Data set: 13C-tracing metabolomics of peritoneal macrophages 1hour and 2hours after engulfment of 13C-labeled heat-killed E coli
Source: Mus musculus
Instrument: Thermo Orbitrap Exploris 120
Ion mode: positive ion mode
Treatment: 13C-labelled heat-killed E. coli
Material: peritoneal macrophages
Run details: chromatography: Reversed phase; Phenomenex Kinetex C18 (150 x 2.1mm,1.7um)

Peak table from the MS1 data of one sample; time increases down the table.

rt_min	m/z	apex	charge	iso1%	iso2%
2.66	84.510	3.5e5	-	-	-
2.66	81.619	2.5e5	-	-	-
2.66	771.576	2.0e5	1	49	-
2.66	770.567	1.6e5	-	-	-
2.66	84.621	1.6e5	-	-	-
2.66	531.388	1.2e5	-	-	-
2.66	575.413	9.7e4	1	44	-
2.66	764.523	9.7e4	-	-	-
2.66	586.309	9.1e4	-	-	-
2.66	87.401	8.9e4	-	-	-
2.66	825.542	7.4e4	-	-	-
2.66	776.639	7.1e4	-	-	-
2.66	876.571	6.0e4	-	-	-
2.66	112.087	5.6e5	-	-	-
2.66	300.290	1.3e5	-	-	-
2.66	851.558	1.0e5	-	-	-
2.66	96.068	9.1e4	-	-	-
2.66	395.356	6.4e4	-	-	-
2.67	297.240	2.2e5	-	-	-
2.68	112.520	1.5e5	-	-	-
2.68	520.328	6.0e4	-	-	-
2.68	399.308	3.0e5	-	-	-
2.68	790.572	5.4e4	-	-	-
2.69	787.605	9.3e5	-	-	-
2.69	394.353	3.1e5	-	-	-
2.69	110.522	1.3e5	-	-	-
2.69	439.382	9.3e4	-	-	-
2.69	823.641	7.2e4	-	-	-
2.69	640.536	6.8e4	-	-	-
2.69	762.505	6.4e4	-	-	-
2.69	181.014	5.6e4	-	-	-
2.69	88.112	8.4e5	-	-	-
2.69	771.610	2.8e5	-	-	-
2.69	350.327	2.0e5	-	-	-
2.69	333.300	7.7e4	-	-	-
2.69	129.122	6.3e4	-	-	-
2.70	783.069	2.4e5	-	-	-
2.70	609.437	6.0e4	2	74	-
2.70	115.964	5.9e4	-	-	-
2.70	355.282	2.5e5	1	23	-
2.70	112.520	1.8e5	-	-	-
2.70	110.522	1.3e5	-	-	-
2.70	407.316	6.6e4	-	-	-
2.70	837.547	5.8e4	-	-	-
2.70	759.070	1.4e5	-	-	-
2.70	587.424	1.0e5	2	75	-
2.70	120.026	6.5e4	-	-	-
2.71	737.579	1.2e5	-	-	-
2.71	589.902	6.6e4	-	-	-
2.71	367.336	1.4e5	-	-	-
2.72	565.411	1.3e5	2	48	-
2.72	114.017	9.3e4	-	-	-
2.72	132.531	3.7e5	-	-	-
2.72	165.991	9.0e4	-	-	-
2.72	567.888	6.3e4	-	-	-
2.73	235.167	6.0e4	-	-	-
2.73	543.398	1.4e5	2	66	-
2.73	545.876	1.0e5	2	45	-
2.74	522.356	7.9e5	1	27	12
2.74	521.385	2.0e5	2	51	-
2.74	110.522	1.2e5	-	-	-
2.74	91.505	1.6e5	-	-	-
2.74	353.299	6.8e4	-	-	-
2.74	504.306	2.8e5	-	-	-
2.74	789.610	5.9e4	-	-	-
2.75	97.076	1.1e6	-	-	-
2.75	126.103	1.0e6	-	-	-
2.75	110.071	9.4e5	-	-	-
2.75	101.071	8.2e5	-	-	-
2.75	111.092	7.9e5	1	7	-
2.75	112.087	7.6e5	-	-	-
2.75	122.071	5.5e5	-	-	-
2.75	140.082	4.9e5	-	-	-
2.75	138.103	3.9e5	-	-	-
2.75	136.087	3.5e5	-	-	-
2.75	74.060	2.8e5	-	-	-
2.75	140.118	2.6e5	-	-	-
2.75	114.103	2.1e5	-	-	-
2.75	95.061	2.1e5	-	-	-
2.75	98.072	1.9e5	-	-	-
2.75	72.081	1.7e5	-	-	-
2.75	76.039	1.5e5	-	-	-
2.75	142.134	1.1e5	-	-	-
2.75	167.093	1.1e5	-	-	-
2.75	96.068	8.8e4	-	-	-
2.75	523.862	8.8e4	-	-	-
2.75	119.082	8.6e4	-	-	-
2.75	127.087	8.4e4	-	-	-
2.75	139.098	7.3e4	-	-	-
2.75	121.064	7.2e4	-	-	-
2.75	171.160	6.0e4	-	-	-
2.75	526.288	5.9e4	-	-	-
2.75	144.113	5.8e4	-	-	-
2.75	169.108	5.5e4	-	-	-
2.75	117.066	5.5e4	-	-	-
2.75	784.583	3.1e5	-	-	-
2.75	113.107	2.9e5	-	-	-
2.75	544.338	2.2e5	1	35	-
2.75	499.372	2.0e5	2	46	-
2.75	327.196	7.0e4	-	-	-
2.75	224.988	6.8e4	-	-	-
2.75	130.134	6.6e4	-	-	-
2.75	425.287	6.2e4	-	-	-
2.76	100.510	2.3e5	-	-	-
2.76	501.849	1.4e5	2	48	-
2.76	505.310	7.4e4	-	-	-
2.76	537.421	6.3e4	-	-	-
2.76	553.369	3.0e5	1	34	-
2.76	326.196	5.5e4	-	-	-
2.77	99.092	3.8e5	-	-	-
2.77	70.065	1.8e5	-	-	-
2.77	477.358	1.6e5	2	44	-
2.77	479.836	1.2e5	2	50	-
2.77	100.059	6.7e4	-	-	-
2.77	127.106	6.0e4	-	-	-
2.77	113.017	2.6e5	-	-	-
2.78	554.176	3.3e5	1	43	23
2.78	559.132	1.4e5	1	38	-
2.78	703.476	1.1e5	-	-	-
2.78	371.101	8.8e4	-	-	-
2.78	184.002	7.1e4	-	-	-
2.78	533.443	5.3e5	1	18	-
2.78	748.528	3.6e5	1	49	-
2.78	516.416	3.6e5	1	20	-
2.78	110.522	1.6e5	-	-	-
2.78	457.823	1.2e5	-	-	-
2.78	561.474	9.7e4	-	-	-
2.78	383.216	9.4e4	-	-	-
2.78	455.345	8.7e4	2	60	-
2.78	750.624	6.3e4	-	-	-
2.78	172.115	5.7e4	-	-	-
2.78	354.932	5.4e4	-	-	-
2.78	774.635	5.4e4	-	-	-
2.79	141.983	2.0e5	-	-	-
2.79	763.595	1.8e5	-	-	-
2.79	795.575	1.7e5	-	-	-
2.79	361.234	1.1e5	-	-	-
2.79	540.406	6.1e4	-	-	-
2.79	142.991	6.1e4	-	-	-
2.79	746.063	5.7e4	-	-	-
2.79	698.521	5.6e4	-	-	-
2.79	223.988	6.8e5	-	-	-
2.79	186.981	6.0e5	1	6	-
2.79	207.018	3.1e5	-	-	-
2.79	407.756	7.5e4	-	-	-
2.79	565.411	7.0e4	-	-	-
2.79	90.507	4.0e5	-	-	-
2.79	140.996	1.5e5	-	-	-
2.79	205.017	6.3e4	-	-	-
2.79	357.301	5.7e4	-	-	-
2.80	539.402	4.8e5	-	-	-
2.80	560.471	2.4e5	-	-	-
2.80	112.520	1.7e5	-	-	-
2.80	534.435	7.3e4	-	-	-
2.80	161.970	5.8e4	-	-	-
2.80	839.636	5.4e4	-	-	-
2.80	99.512	6.4e5	-	-	-
2.80	111.522	4.4e5	-	-	-
2.80	539.391	3.6e5	1	35	-
2.80	110.522	1.2e5	-	-	-
2.80	188.979	8.4e4	-	-	-
2.80	704.480	5.4e4	-	-	-
2.81	209.013	1.1e5	-	-	-
2.81	132.035	1.1e5	-	-	-
2.81	297.290	5.7e4	-	-	-
2.82	521.385	8.2e4	-	-	-
2.82	355.282	2.3e5	1	23	-
2.82	133.530	8.0e4	-	-	-
2.83	383.367	2.3e5	-	-	-
2.83	333.300	1.3e5	-	-	-
2.83	330.246	8.6e4	-	-	-
2.83	882.493	6.0e4	-	-	-
2.83	143.959	1.1e5	-	-	-
2.83	499.372	7.2e4	2	44	-
2.83	537.421	5.5e4	-	-	-
2.84	616.445	6.7e4	-	-	-
2.84	112.520	1.5e5	-	-	-
2.84	89.008	7.3e4	-	-	-
2.84	228.008	6.5e4	-	-	-
2.84	770.511	7.7e4	-	-	-
2.84	767.543	7.7e4	-	-	-
2.84	384.371	7.2e4	-	-	-
2.84	477.358	5.5e4	-	-	-
2.85	480.345	1.5e5	-	-	-
2.85	175.098	1.2e5	-	-	-
2.85	202.109	1.2e5	-	-	-
2.85	596.910	5.5e4	-	-	-
2.85	153.114	7.3e5	1	8	-
2.85	163.098	5.4e5	-	-	-
2.85	151.098	4.5e5	-	-	-
2.85	165.113	4.3e5	-	-	-
2.85	167.129	4.2e5	-	-	-
2.85	123.079	3.7e5	-	-	-
2.85	155.129	3.7e5	-	-	-
2.85	179.093	2.6e5	-	-	-
2.85	161.082	2.5e5	-	-	-
2.85	149.082	2.5e5	-	-	-
2.85	192.124	2.2e5	-	-	-
2.85	169.145	2.2e5	-	-	-
2.85	179.129	2.1e5	-	-	-
